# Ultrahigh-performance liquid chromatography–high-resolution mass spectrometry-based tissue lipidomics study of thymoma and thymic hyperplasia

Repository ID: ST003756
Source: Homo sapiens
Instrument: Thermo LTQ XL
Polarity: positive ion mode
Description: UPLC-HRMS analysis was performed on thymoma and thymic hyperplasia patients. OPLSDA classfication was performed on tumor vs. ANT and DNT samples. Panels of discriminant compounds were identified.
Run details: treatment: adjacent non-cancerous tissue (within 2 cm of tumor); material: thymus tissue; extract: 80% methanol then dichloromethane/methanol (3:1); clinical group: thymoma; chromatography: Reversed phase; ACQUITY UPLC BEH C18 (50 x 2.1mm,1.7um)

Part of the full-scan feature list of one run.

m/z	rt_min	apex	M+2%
721.582	5.77	7.8e3	-
124.039	5.79	4.0e3	-
123.055	5.81	4.2e4	-
544.455	5.81	2.2e4	-
556.564	5.81	2.1e4	-
572.486	5.81	1.1e4	-
111.091	5.83	4.6e4	-
902.572	5.83	1.4e4	13
196.800	5.83	6.1e3	-
198.690	5.85	4.6e3	-
196.802	5.89	7.2e3	-
541.511	5.91	6.2e3	-
198.692	5.91	3.9e3	-
540.520	5.92	3.5e4	-
540.505	5.92	9.5e3	-
541.550	5.92	9.2e3	-
540.600	5.92	6.4e3	-
540.465	5.92	4.5e3	-
764.519	5.94	7.3e3	19
826.592	5.94	5.3e3	-
800.540	5.96	7.7e3	-
135.135	5.96	5.4e3	-
824.576	5.96	4.4e3	-
541.573	5.96	4.2e3	-
429.227	5.96	3.2e3	-
832.581	5.98	4.3e3	-
180.101	5.98	3.4e3	-
566.548	5.99	2.4e4	-
540.557	5.99	1.2e4	-
852.556	5.99	6.6e3	-
768.549	5.99	4.8e3	-
701.556	5.99	4.3e3	-
794.743	5.99	3.3e3	-
196.803	6.01	7.5e3	-
606.558	6.01	3.4e3	-
652.446	6.03	4.3e3	-
198.687	6.03	3.6e3	-
524.502	6.06	6.6e3	-
158.117	6.06	5.4e3	-
536.138	6.08	6.0e3	-
125.985	6.08	4.4e3	-
564.194	6.12	2.0e4	-
719.567	6.12	1.7e4	-
537.178	6.12	8.6e3	-
538.147	6.12	6.4e3	-
878.571	6.12	4.9e3	-
541.155	6.12	4.2e3	-
540.156	6.14	2.2e4	-
196.805	6.14	6.7e3	-
218.138	6.14	3.7e3	-
536.145	6.17	1.5e4	-
566.190	6.17	3.3e3	-
167.154	6.17	3.1e3	-
283.299	6.19	4.0e4	-
631.494	6.19	8.9e3	-
494.491	6.19	7.9e3	-
586.435	6.19	3.1e3	-
241.252	6.21	3.8e4	-
198.696	6.21	4.3e3	-
760.509	6.23	6.8e3	-
266.284	6.25	1.2e4	-
198.693	6.26	4.1e3	-
309.314	6.26	3.6e3	-
744.551	6.28	1.4e4	12
740.519	6.28	5.9e3	-
1194.814	6.30	1.5e4	34
562.516	6.30	5.5e3	-
760.198	6.34	6.8e3	46
195.122	6.36	1.5e4	-
714.504	6.36	3.5e3	-
1024.673	6.38	1.1e4	18
119.089	6.38	3.9e3	-
858.595	6.38	3.8e3	-
416.371	6.38	3.3e3	-
196.804	6.39	6.2e3	-
770.565	6.39	3.8e3	-
146.173	6.39	3.8e3	-
614.595	6.39	3.2e3	-
113.107	6.41	6.2e4	-
116.143	6.41	4.0e4	-
103.122	6.41	1.8e4	-
141.113	6.41	1.5e4	-
582.506	6.41	1.2e4	-
832.581	6.41	1.0e4	23
661.641	6.41	6.5e3	-
554.475	6.41	5.2e3	-
139.049	6.41	4.1e3	-
518.454	6.41	3.3e3	-
686.553	6.45	3.9e3	-
522.595	6.47	1.0e4	-
660.637	6.53	1.5e4	-
510.486	6.54	2.1e4	-
602.563	6.54	1.4e4	-
750.560	6.54	3.2e3	-
555.544	6.58	5.2e3	-
703.511	6.60	1.4e4	-
196.802	6.60	6.9e3	-
703.695	6.60	5.8e3	-
703.643	6.62	8.8e3	-
703.657	6.62	6.8e3	-
703.716	6.62	4.5e3	-
703.460	6.62	4.2e3	-
703.424	6.62	3.9e3	-
685.561	6.62	3.7e3	-
703.442	6.62	3.2e3	-
725.553	6.63	3.6e4	8
704.535	6.63	7.0e3	-
703.332	6.63	3.4e3	-
773.536	6.65	5.7e4	8
704.599	6.65	2.4e4	-
907.513	6.65	8.9e3	-
175.896	6.65	8.9e3	-
841.521	6.65	8.3e3	-
176.146	6.65	3.8e3	-
703.846	6.65	3.8e3	-
704.419	6.65	3.1e3	-
715.549	6.67	1.1e4	-
704.637	6.67	8.6e3	-
745.540	6.67	3.3e3	-
429.264	6.67	3.2e3	-
703.309	6.67	3.1e3	-
703.467	6.69	7.3e3	-
703.679	6.69	5.7e3	-
776.578	6.69	3.9e3	-
538.169	6.70	6.0e3	-
612.590	6.70	4.1e3	-
764.520	6.74	6.6e4	7
862.622	6.74	5.6e4	13
518.490	6.74	5.5e3	-
198.701	6.74	3.7e3	-
581.560	6.76	4.5e4	5
782.538	6.81	2.2e4	14
782.508	6.81	7.4e3	-
783.601	6.83	1.3e4	-
198.698	6.83	4.8e3	-
429.276	6.83	3.4e3	-
721.583	6.83	3.2e3	-
898.534	6.84	9.0e3	-
790.534	6.86	1.0e4	-
195.645	6.86	5.9e3	-
783.517	6.86	4.1e3	-
794.779	6.86	3.4e3	-
539.164	6.86	3.3e3	-
782.526	6.88	1.5e4	18
804.547	6.88	1.1e4	-
782.642	6.88	8.1e3	-
782.485	6.88	7.5e3	-
782.463	6.88	6.6e3	-
782.418	6.88	3.7e3	-
592.564	6.88	3.1e3	-
782.628	6.90	9.5e3	24
782.497	6.90	7.3e3	-
782.651	6.90	6.0e3	-
554.548	6.90	3.2e3	-
144.065	6.93	3.3e3	-
608.522	6.95	5.1e3	-
198.690	6.95	4.5e3	-
538.532	6.95	4.4e3	-
538.501	6.95	3.9e3	-
522.522	6.97	8.6e3	-
187.126	6.97	5.6e3	-
656.522	6.97	4.8e3	-
661.525	6.97	4.3e3	-
658.622	6.99	4.6e3	-
684.554	6.99	4.5e3	-
325.219	6.99	3.9e3	-
924.266	6.99	3.6e3	-
808.556	6.99	3.4e3	-
925.268	7.00	3.5e3	54
794.751	7.00	3.3e3	-
196.807	7.02	6.2e3	-
146.173	7.04	3.1e3	-
191.085	7.08	3.7e3	-
634.538	7.10	8.0e3	-
607.509	7.10	3.4e3	-
759.499	7.15	9.6e3	-
758.430	7.15	7.1e3	-
760.598	7.15	6.6e3	-
758.333	7.15	4.8e3	-
759.431	7.15	3.3e3	-
834.598	7.17	4.9e4	12
758.663	7.17	1.1e4	-
758.484	7.17	1.1e4	-
758.689	7.17	9.6e3	-
759.647	7.17	8.2e3	-
606.507	7.17	7.5e3	-
758.720	7.17	6.9e3	-
758.296	7.17	5.7e3	-
758.399	7.17	5.6e3	-
758.310	7.17	5.6e3	-
758.775	7.17	5.1e3	-
758.363	7.17	4.8e3	-
758.820	7.17	4.5e3	-
796.522	7.17	3.9e3	-
758.850	7.17	3.9e3	-
759.387	7.17	3.6e3	-
888.590	7.17	3.4e3	-
758.945	7.17	3.2e3	-
758.856	7.17	3.1e3	-
758.259	7.17	3.1e3	-
